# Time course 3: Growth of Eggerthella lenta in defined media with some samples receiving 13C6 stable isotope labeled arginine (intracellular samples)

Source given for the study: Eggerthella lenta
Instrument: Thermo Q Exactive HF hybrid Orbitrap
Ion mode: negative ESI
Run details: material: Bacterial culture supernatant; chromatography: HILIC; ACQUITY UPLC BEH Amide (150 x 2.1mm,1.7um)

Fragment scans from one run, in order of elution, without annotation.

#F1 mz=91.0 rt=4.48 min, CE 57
55.5:100 56.9:78 66.7:70 78.1:73 81.5:95 87.3:68

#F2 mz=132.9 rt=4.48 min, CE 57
132.8:1 132.9:100 132.9:1

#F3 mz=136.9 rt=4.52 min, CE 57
61.9:1 62.9:1 92.9:2 93.0:1 93.0:3 106.1:1 108.9:1 136.8:1 136.9:100

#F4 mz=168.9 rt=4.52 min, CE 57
62.0:22 122.9:100

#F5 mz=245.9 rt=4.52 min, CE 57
62.0:100 199.9:16 245.9:38

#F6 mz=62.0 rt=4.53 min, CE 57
62.0:100

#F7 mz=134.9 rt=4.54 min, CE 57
134.8:1 134.9:100 134.9:1

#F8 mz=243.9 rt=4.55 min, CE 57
62.0:100 103.9:3 197.9:15 243.9:33

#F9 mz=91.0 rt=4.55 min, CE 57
52.4:94 64.7:89 70.9:100 72.5:100

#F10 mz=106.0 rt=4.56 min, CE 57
60.0:100 66.6:4 70.2:4 87.3:4 106.0:12

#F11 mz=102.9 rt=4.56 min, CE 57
55.9:28 64.4:29 72.3:33 87.9:100 89.9:40 102.9:71

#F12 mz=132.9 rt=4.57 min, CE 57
132.8:2 132.9:100 132.9:1 132.9:1

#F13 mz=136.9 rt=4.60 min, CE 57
52.0:1 92.9:2 93.0:1 93.0:3 108.9:1 136.8:1 136.9:100 136.9:2

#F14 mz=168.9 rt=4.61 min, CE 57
62.0:20 122.9:100

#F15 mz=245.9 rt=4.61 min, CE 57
62.0:100 199.9:15 245.9:36

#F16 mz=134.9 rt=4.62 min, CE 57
134.8:1 134.9:100 134.9:2

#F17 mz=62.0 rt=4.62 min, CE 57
62.0:100

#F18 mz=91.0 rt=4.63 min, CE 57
52.6:100

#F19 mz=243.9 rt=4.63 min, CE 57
62.0:100 103.9:4 197.9:15 243.9:27

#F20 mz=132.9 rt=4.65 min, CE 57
132.8:2 132.9:100 132.9:2

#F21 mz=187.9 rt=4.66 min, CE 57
62.0:29 99.9:6 115.9:4 141.9:56 159.9:100 187.9:20

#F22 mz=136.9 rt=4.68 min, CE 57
92.9:2 93.0:3 108.9:1 136.8:1 136.9:100 136.9:1

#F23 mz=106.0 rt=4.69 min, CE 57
51.1:4 52.6:4 60.0:100 64.5:4 81.6:4 82.4:4 86.5:4 100.8:4 106.0:9

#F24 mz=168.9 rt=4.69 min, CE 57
62.0:18 122.9:100

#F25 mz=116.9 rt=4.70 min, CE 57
73.0:94 99.0:7 99.9:66 116.9:100 117.0:18

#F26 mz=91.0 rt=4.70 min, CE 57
55.3:87 89.4:100

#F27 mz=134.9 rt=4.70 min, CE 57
134.8:1 134.9:100 134.9:2

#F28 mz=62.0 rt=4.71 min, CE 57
62.0:100

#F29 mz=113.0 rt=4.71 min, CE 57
69.0:100 113.0:4

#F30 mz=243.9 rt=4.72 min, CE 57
62.0:100 197.9:19 243.9:44

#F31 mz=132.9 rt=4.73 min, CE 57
132.8:2 132.9:100 132.9:2

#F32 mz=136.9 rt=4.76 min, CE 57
78.9:1 92.9:2 93.0:1 93.0:3 124.1:1 136.8:1 136.9:100 136.9:2

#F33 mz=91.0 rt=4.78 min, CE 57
56.4:92 85.9:100

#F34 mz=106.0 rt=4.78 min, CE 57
51.2:4 60.0:100 90.7:4 93.1:4 106.0:12

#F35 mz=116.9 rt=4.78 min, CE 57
73.0:86 99.0:10 99.9:66 100.9:3 116.9:100 117.0:19

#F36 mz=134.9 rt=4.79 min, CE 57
134.8:1 134.9:100 134.9:1

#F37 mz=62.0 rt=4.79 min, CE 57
62.0:100

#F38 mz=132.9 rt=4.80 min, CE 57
132.8:1 132.9:100 132.9:1

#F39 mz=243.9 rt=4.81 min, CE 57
62.0:100 197.9:17 243.9:38

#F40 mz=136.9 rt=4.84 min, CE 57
55.0:1 92.9:2 93.0:1 93.0:3 108.9:1 132.0:1 136.8:1 136.8:1 136.9:100 136.9:2

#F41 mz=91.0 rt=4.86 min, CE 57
52.6:52 72.8:63 75.5:64 91.0:100

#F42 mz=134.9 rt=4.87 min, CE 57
134.8:2 134.9:100 134.9:1

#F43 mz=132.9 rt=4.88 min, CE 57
132.8:2 132.9:100 132.9:1

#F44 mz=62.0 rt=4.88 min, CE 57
62.0:100

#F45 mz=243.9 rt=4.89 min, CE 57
62.0:100 103.9:4 197.9:15 243.9:32

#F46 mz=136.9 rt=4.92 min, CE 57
92.9:2 93.0:1 93.0:2 108.9:1 136.8:2 136.9:100 136.9:1

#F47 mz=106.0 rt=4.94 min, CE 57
55.6:5 57.3:5 60.0:100 61.9:5 78.7:5 83.2:4 103.9:5 104.3:6 106.0:11

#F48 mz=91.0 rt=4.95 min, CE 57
54.6:100 71.0:83 88.5:95

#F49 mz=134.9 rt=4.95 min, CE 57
134.0:1 134.8:2 134.9:100 134.9:1

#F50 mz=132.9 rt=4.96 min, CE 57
132.8:2 132.9:100 132.9:2

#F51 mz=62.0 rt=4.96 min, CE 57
62.0:100

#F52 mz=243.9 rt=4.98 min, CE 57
62.0:100 103.9:3 197.9:14 243.9:32

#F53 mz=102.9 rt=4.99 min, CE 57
53.1:44 60.7:53 63.1:48 70.5:48 87.9:75 102.9:100

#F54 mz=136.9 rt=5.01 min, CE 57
92.9:2 93.0:1 93.0:2 98.0:1 108.0:1 108.9:1 136.8:2 136.9:100 136.9:1 136.9:1

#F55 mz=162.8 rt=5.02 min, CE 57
62.0:11 66.0:4 105.0:2 105.3:2 162.8:2 162.8:100

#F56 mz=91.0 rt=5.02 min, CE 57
55.7:78 57.1:96 71.1:97 71.6:71 78.8:82 81.3:79 91.0:100

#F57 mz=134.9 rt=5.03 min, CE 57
134.8:2 134.9:100 134.9:1

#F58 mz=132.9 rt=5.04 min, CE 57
132.8:2 132.9:100 132.9:1

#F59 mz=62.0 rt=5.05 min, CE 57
62.0:100

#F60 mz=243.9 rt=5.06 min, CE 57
62.0:100 103.9:4 197.9:15 243.9:38

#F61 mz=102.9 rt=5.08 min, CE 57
50.4:33 61.9:33 76.0:39 83.3:39 87.9:80 89.9:50 102.9:100

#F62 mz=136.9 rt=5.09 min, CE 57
66.0:1 77.0:1 92.9:2 93.0:1 93.0:2 136.8:1 136.9:100 136.9:2

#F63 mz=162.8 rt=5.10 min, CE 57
56.6:1 59.2:1 62.0:13 63.8:1 66.0:2 115.8:1 123.8:1 162.8:100 162.9:2 162.9:2

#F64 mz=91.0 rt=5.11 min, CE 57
58.4:74 82.0:88 82.2:76 84.0:85 91.0:100

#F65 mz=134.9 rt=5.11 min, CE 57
134.8:1 134.8:1 134.9:100 134.9:2

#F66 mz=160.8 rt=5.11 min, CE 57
50.3:1 53.6:1 62.0:8 80.8:1 85.0:1 95.2:1 133.9:2 160.8:100 160.9:1

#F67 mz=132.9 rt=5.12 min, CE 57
132.8:2 132.9:100 132.9:2

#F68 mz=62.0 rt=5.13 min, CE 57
62.0:100

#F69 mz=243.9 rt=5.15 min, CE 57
62.0:100 103.9:4 197.9:15 243.9:31

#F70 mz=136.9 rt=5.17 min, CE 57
92.9:2 93.0:1 93.0:1 108.9:1 136.8:1 136.9:100 136.9:1

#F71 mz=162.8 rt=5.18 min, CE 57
51.1:1 62.0:10 66.0:2 87.0:1 103.1:1 120.9:1 162.8:100

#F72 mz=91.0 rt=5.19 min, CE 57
52.4:93 53.7:88 54.5:89 54.7:86 61.1:85 62.0:87 67.0:87 70.7:100 74.4:88 78.6:94

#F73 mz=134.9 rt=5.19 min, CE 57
134.8:2 134.9:100 134.9:1

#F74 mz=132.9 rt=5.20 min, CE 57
132.8:2 132.9:100 132.9:1

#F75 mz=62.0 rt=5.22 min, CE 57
62.0:100

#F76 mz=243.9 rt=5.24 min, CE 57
62.0:100 103.9:4 151.9:3 197.9:15 243.9:31

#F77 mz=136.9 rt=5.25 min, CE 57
92.9:2 93.0:1 93.0:1 136.8:2 136.9:100 136.9:1 136.9:1

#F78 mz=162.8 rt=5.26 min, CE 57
62.0:9 66.0:2 99.7:1 108.0:1 109.9:1 162.8:100 162.9:2

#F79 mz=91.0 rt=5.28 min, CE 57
50.8:87 53.5:100

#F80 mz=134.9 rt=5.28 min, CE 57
134.8:1 134.9:100 134.9:2

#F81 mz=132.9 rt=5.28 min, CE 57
132.8:2 132.9:100 132.9:1 132.9:1

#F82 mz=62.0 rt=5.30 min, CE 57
62.0:100

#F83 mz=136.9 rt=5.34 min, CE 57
92.9:3 93.0:1 93.0:2 108.9:1 136.8:1 136.8:2 136.9:100 136.9:1

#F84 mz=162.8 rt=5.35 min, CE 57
62.0:8 66.0:1 99.0:1 99.4:1 104.2:1 125.5:1 162.8:1 162.8:100 162.9:2 162.9:1

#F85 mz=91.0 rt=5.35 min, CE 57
62.3:100 84.0:95

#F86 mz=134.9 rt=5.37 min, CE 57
134.8:1 134.9:100 134.9:1

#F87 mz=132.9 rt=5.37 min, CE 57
132.8:2 132.9:100 132.9:1

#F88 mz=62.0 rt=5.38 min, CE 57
62.0:100

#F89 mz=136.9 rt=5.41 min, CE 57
92.9:2 93.0:2 136.8:1 136.9:100 136.9:1

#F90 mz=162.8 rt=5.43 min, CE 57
57.6:1 62.0:8 67.3:1 162.8:100 162.9:2 162.9:1

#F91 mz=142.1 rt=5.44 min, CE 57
51.1:10 53.5:9 56.9:11 69.5:9 70.2:10 105.9:11 110.2:9 141.9:100 142.1:32

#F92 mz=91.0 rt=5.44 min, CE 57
61.3:74 61.3:95 74.5:79 76.1:75 84.0:100

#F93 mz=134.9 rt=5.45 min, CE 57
134.8:2 134.9:100 134.9:1

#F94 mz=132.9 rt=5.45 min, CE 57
132.8:2 132.9:100 132.9:1

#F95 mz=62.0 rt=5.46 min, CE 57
62.0:100

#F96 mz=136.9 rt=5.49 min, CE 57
84.0:1 92.9:3 93.0:1 93.0:1 136.8:2 136.9:100 136.9:1

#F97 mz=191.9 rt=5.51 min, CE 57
62.0:35 90.9:4 102.9:13 103.9:13 145.9:64 147.0:7 147.9:10 163.9:100 191.9:19 192.1:19

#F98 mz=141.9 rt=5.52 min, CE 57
51.8:11 63.0:10 63.5:8 85.6:8 91.2:9 104.9:9 111.2:10 139.6:8 141.9:100 142.1:24

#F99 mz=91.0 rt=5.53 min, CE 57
54.7:98 60.2:96 60.6:89 82.0:100

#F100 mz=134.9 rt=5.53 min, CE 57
134.0:1 134.8:2 134.9:100 134.9:1 134.9:1

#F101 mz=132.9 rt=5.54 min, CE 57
132.8:1 132.8:2 132.9:100 132.9:2

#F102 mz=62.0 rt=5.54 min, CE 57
62.0:100

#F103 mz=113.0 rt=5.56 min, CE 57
69.0:100 113.0:4

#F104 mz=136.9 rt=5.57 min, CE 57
54.9:1 92.9:2 93.0:1 93.0:1 136.8:1 136.9:100 136.9:2

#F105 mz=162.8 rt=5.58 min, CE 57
62.0:6 66.0:2 84.0:1 159.0:1 162.8:1 162.8:100 162.9:2

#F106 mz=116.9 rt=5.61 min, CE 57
73.0:100 99.0:8 99.9:48 116.9:69 117.0:17

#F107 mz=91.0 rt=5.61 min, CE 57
63.1:91 63.9:89 70.7:94 71.0:100

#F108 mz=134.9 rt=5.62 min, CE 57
134.8:1 134.9:100 134.9:2

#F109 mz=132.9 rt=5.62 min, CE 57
132.8:2 132.9:100 132.9:1

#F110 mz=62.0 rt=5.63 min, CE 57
62.0:100

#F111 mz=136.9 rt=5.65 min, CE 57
92.9:2 93.0:1 136.8:1 136.9:100 136.9:2

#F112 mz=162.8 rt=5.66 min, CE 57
51.0:1 62.0:5 66.0:1 162.8:1 162.8:100 162.9:1 162.9:1

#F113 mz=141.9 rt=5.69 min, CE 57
53.7:12 57.3:13 94.5:13 100.5:10 118.6:14 141.9:100 142.1:29

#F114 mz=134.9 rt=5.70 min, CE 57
134.8:2 134.9:100 134.9:1

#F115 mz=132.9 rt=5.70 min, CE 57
132.8:2 132.9:100 132.9:2

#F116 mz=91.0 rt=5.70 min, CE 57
66.8:99 79.0:96 80.5:92 84.0:100

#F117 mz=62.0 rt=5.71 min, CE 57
62.0:100

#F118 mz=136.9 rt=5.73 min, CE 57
92.9:2 93.0:1 93.0:1 136.8:1 136.9:100 136.9:2
